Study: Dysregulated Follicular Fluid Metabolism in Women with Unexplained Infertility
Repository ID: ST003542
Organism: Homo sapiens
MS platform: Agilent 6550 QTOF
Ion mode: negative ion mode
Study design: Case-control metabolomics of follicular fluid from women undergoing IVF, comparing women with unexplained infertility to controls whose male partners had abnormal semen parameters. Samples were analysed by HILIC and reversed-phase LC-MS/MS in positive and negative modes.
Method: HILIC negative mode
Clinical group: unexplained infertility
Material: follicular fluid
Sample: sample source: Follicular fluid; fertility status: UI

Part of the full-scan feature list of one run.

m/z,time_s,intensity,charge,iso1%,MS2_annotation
213.0185,804,3.0e3,-,-,
257.8179,808,6.7e3,-,-,
291.0033,808,1.5e3,-,-,
214.9953,809,1.9e3,-,-,
447.0506,810,2.1e3,-,-,
369.1720,811,4.5e3,1,23,
272.9959,811,1.4e3,-,-,
367.1222,812,2.0e3,-,-,
188.9860,814,5.3e3,-,-,
153.8674,818,3.5e3,-,-,
162.0185,819,1.6e3,-,-,
255.8209,820,6.6e3,-,-,
465.2480,820,2.3e3,-,-,
220.9848,823,2.1e3,-,-,
127.0389,827,4.5e3,-,-,
116.9272,828,2.0e3,-,-,
223.8382,828,1.9e3,-,-,
190.9950,828,1.8e3,-,-,
178.9938,828,1.6e3,-,-,
324.0708,828,1.5e3,-,-,
213.0141,830,2.1e3,-,-,
221.8413,831,6.3e3,-,-,
259.8150,831,2.6e3,-,-,
292.1177,831,1.8e3,-,-,
214.9949,831,1.8e3,-,-,
170.9865,834,5.0e3,-,-,
158.9869,834,2.0e3,-,-,
397.1681,834,1.7e3,1,23,
182.9902,834,1.5e3,-,-,
218.9892,836,1.9e3,-,-,
300.9950,839,1.6e3,-,-,
182.9872,842,1.6e3,-,-,
125.0232,852,2.0e3,-,-,
177.0182,853,1.6e3,-,-,
417.0711,856,1.2e4,1,27,
146.9873,856,5.3e3,-,-,
373.0803,856,4.9e3,-,-,
178.0501,858,1.5e5,1,9,
448.3062,858,5.0e4,1,29,
134.8931,858,1.6e4,1,12,
134.0598,858,1.4e4,1,9,
311.1677,858,1.1e4,1,19,
325.1834,858,1.1e4,1,19,
174.0394,858,1.0e4,-,-,
215.0540,858,7.4e3,-,-,
175.0415,858,5.9e3,-,-,
297.1517,858,5.8e3,1,17,
365.2686,858,4.7e3,1,25,
345.0865,858,4.1e3,-,-,
413.1989,858,4.0e3,1,17,
339.1997,858,2.2e3,-,-,
147.0282,858,2.1e3,-,-,
537.4153,858,2.0e3,-,-,
445.3300,858,1.9e3,-,-,
465.3568,858,1.7e3,-,-,
467.3702,858,1.6e3,-,-,
213.0146,858,1.6e3,-,-,
153.0546,858,1.6e3,-,-,
148.0388,858,1.6e3,-,-,
435.0781,858,1.5e3,-,-,
200.9978,858,1.5e3,-,-,
247.0392,862,3.1e4,1,9,
208.9335,862,1.8e4,-,-,
245.0472,862,1.3e4,1,11,
210.9305,862,1.2e4,-,-,
194.0444,862,8.0e3,1,12,
481.2785,862,5.2e3,1,28,
484.2834,862,4.8e3,-,-,
111.0075,862,4.5e3,-,-,
343.9932,862,3.4e3,-,-,
100.0041,862,2.9e3,-,-,
325.0153,862,2.6e3,-,-,
274.0504,862,2.4e3,-,-,
356.9939,862,2.2e3,-,-,
194.9048,862,2.2e3,-,-,
317.0958,862,2.1e3,-,-,
167.0202,862,1.8e3,-,-,
347.0888,862,1.5e3,-,-,
166.8331,862,1.4e3,-,-,
236.9149,867,3.9e3,-,-,
163.0227,874,1.4e3,-,-,
136.0393,889,1.6e3,-,-,
166.0171,906,1.6e3,-,-,
260.9169,913,1.5e3,-,-,
259.9197,938,1.5e3,-,-,
186.9739,940,1.5e3,-,-,
263.0850,942,1.4e3,1,27,
257.9235,950,1.8e3,-,-,
258.9200,951,6.5e3,-,-,
314.9003,951,1.4e3,1,34,
260.9160,953,1.7e3,-,-,
156.9411,957,5.4e3,-,-,
312.9023,957,2.8e3,1,34,
215.0019,957,1.6e3,-,-,
172.9570,961,1.4e4,-,-,
292.8899,961,7.5e3,1,24,
336.8974,961,2.6e3,1,34,
151.0144,961,2.5e3,-,-,
216.9086,961,2.4e3,-,-,
115.9196,961,1.9e3,-,-,
246.9403,961,1.7e3,-,-,
210.9997,961,1.5e3,-,-,
232.9237,963,3.9e4,-,-,
234.9188,963,3.5e4,-,-,
208.9337,963,3.0e4,-,-,
154.9461,963,1.8e4,-,-,
210.9302,963,1.8e4,-,-,
286.9107,963,9.1e3,1,18,
236.9158,963,6.0e3,-,-,
233.9231,963,6.0e3,-,-,
214.9131,963,4.5e3,-,-,
235.9182,963,4.4e3,-,-,
212.9277,963,3.7e3,-,-,
268.8999,963,3.6e3,-,-,
209.9336,963,3.4e3,-,-,
290.9046,963,3.3e3,-,-,
176.9472,963,2.7e3,-,-,
270.8971,963,2.3e3,-,-,
155.9456,963,2.0e3,-,-,
310.9014,963,1.7e3,-,-,
175.9494,963,1.7e3,-,-,
211.9290,963,1.6e3,-,-,
173.9567,963,1.5e3,-,-,
247.0416,966,2.5e4,1,10,
111.0078,966,3.8e3,-,-,
274.8802,966,3.1e3,1,22,
194.9046,966,2.4e3,-,-,
325.0090,966,2.1e3,-,-,
274.0507,966,1.9e3,-,-,
370.8676,966,1.6e3,-,-,
303.0498,970,1.0e4,1,23,
283.0651,970,8.3e3,-,-,
343.0690,970,4.3e3,-,-,
345.0855,970,3.0e3,1,19,
202.9686,970,1.9e3,-,-,
126.9035,970,1.7e3,-,-,
356.9932,970,1.6e3,-,-,
124.9911,974,1.3e6,1,2,
106.9800,974,3.3e4,1,4,
311.1676,974,9.0e3,1,21,
417.0708,974,7.7e3,1,28,
371.0904,974,6.2e3,-,-,
373.0819,974,4.0e3,1,22,
393.0701,974,3.6e3,-,-,
122.9751,974,3.6e3,-,-,
397.2048,974,3.3e3,1,27,
111.9461,974,2.9e3,-,-,
457.1630,974,2.9e3,-,-,
297.1516,974,2.0e3,-,-,
250.9937,974,1.8e3,-,-,
491.1937,977,1.5e5,1,26,
116.0363,977,1.1e5,-,-,
116.0495,977,1.1e5,-,-,
142.0652,977,2.1e4,1,11,
248.9720,977,2.0e4,1,5,
117.0476,977,7.0e3,-,-,
325.1832,977,6.0e3,1,24,
183.0914,977,4.0e3,-,-,
159.0915,977,3.5e3,-,-,
419.0544,977,3.1e3,-,-,
309.1735,977,1.8e3,-,-,
339.1991,977,1.8e3,-,-,
513.1745,977,1.8e3,-,-,
254.9885,977,1.7e3,-,-,
245.0931,980,3.6e6,1,13,C13H13N2O3-
203.0822,980,2.4e5,1,10,
201.1028,980,9.6e4,1,12,
130.0648,980,1.4e4,1,11,
265.1471,980,1.1e4,1,12,
186.0549,980,3.3e3,-,-,
157.0768,980,2.2e3,-,-,
199.0868,980,2.0e3,-,-,
228.9908,980,1.9e3,-,-,
156.0807,980,1.6e3,-,-,
170.9881,980,1.4e3,-,-,
281.0689,983,2.9e4,1,15,
218.9878,983,3.5e3,-,-,
204.9879,983,2.7e3,-,-,
194.0445,983,2.4e3,-,-,
254.9856,983,1.8e3,-,-,
116.9944,983,1.8e3,-,-,
429.0380,983,1.7e3,-,-,
262.9942,983,1.7e3,-,-,
284.0691,983,1.6e3,-,-,
236.9942,983,1.6e3,-,-,
135.8938,983,1.5e3,-,-,
268.9910,983,1.4e3,-,-,
182.9359,986,5.0e3,-,-,
184.9339,986,2.8e3,-,-,
312.9062,986,2.3e3,-,-,
242.9869,986,2.2e3,-,-,
196.9862,986,2.1e3,-,-,
192.9888,986,1.9e3,-,-,
216.9909,986,1.8e3,-,-,
549.1395,986,1.7e3,-,-,
266.9868,986,1.5e3,-,-,
339.0150,989,1.8e4,1,24,
343.0096,989,3.6e3,-,-,
134.9753,989,1.5e3,-,-,
158.9783,993,2.9e3,-,-,
